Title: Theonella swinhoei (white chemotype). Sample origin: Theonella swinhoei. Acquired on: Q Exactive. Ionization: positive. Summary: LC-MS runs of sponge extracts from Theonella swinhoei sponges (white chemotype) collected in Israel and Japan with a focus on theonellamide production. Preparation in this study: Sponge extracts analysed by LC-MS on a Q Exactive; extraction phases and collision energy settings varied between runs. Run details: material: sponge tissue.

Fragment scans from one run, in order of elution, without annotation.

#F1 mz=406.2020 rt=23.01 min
m/z	intensidade %
94.0656	3
119.0603	2
195.0908	5
212.1180	100
213.1211	17
313.1438	8
406.2023	26

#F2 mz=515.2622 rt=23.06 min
m/z	intensidade %
72.0814	4
92.0983	4
104.1075	3
107.9670	4
123.0804	4
139.1112	4
158.9640	3
363.1744	4
515.2609	100

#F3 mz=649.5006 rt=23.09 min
m/z	intensidade %
50.0069	2
89.0232	2
311.2194	15
339.2527	5
367.2447	6
427.9977	2
649.5015	100

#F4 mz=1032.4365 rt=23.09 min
m/z	intensidade %
92.0986	3
105.0339	12
123.0439	3
191.1063	100
192.1100	8
235.0953	8
425.1952	33
426.1974	6
762.4066	2

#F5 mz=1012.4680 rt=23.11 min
m/z	intensidade %
105.0338	12
123.0443	5
184.9534	2
191.1063	100
192.1098	11
196.9605	3
300.7274	3
405.2274	38
406.2309	4
425.1964	13
452.7533	3
462.0398	3
639.3140	3
640.4629	3

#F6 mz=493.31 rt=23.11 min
m/z	intensidade %
74.0968	4
168.0779	4
184.0735	4
307.1077	18
325.2704	3
353.3019	8
363.1711	99
364.1725	26
369.2970	22
413.3229	100
414.3249	23
419.2332	34
420.2362	9
493.3138	87

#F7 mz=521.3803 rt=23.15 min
m/z	intensidade %
86.0969	4
95.0483	2
104.1073	20
184.0731	100
197.1152	4
349.0894	2
363.1695	10
419.2332	3
453.2758	6
461.2515	11
479.3491	66
480.3518	30
481.3526	3
521.3817	43

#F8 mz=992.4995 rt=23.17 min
m/z	intensidade %
105.0339	15
191.1064	100
192.1104	9
215.1272	10
283.1919	4
405.2269	41
406.2302	10
425.1901	4
465.2537	3
619.3452	4
645.3649	2

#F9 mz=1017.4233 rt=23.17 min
m/z	intensidade %
89.0415	4
92.1065	10
191.1070	9
336.9525	5
379.9596	5
447.2700	5
514.6064	4
514.7050	5
516.2615	5
544.0073	6
804.4772	6
1017.4211	100

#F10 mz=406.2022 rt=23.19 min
m/z	intensidade %
119.0603	2
195.0913	4
212.1179	100
213.1212	13
313.1442	8
406.2020	24

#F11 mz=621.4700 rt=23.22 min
m/z	intensidade %
89.0601	11
133.0858	17
177.1122	2
205.1068	5
309.2017	3
355.8862	2
365.2287	9
425.0585	2
445.9365	2
621.4702	100

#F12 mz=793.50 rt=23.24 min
m/z	intensidade %
198.9740	53
216.9848	3
373.0155	2
511.2377	5
577.5179	3
603.5333	23
604.5388	14
670.1647	3
734.4678	10
793.4956	100
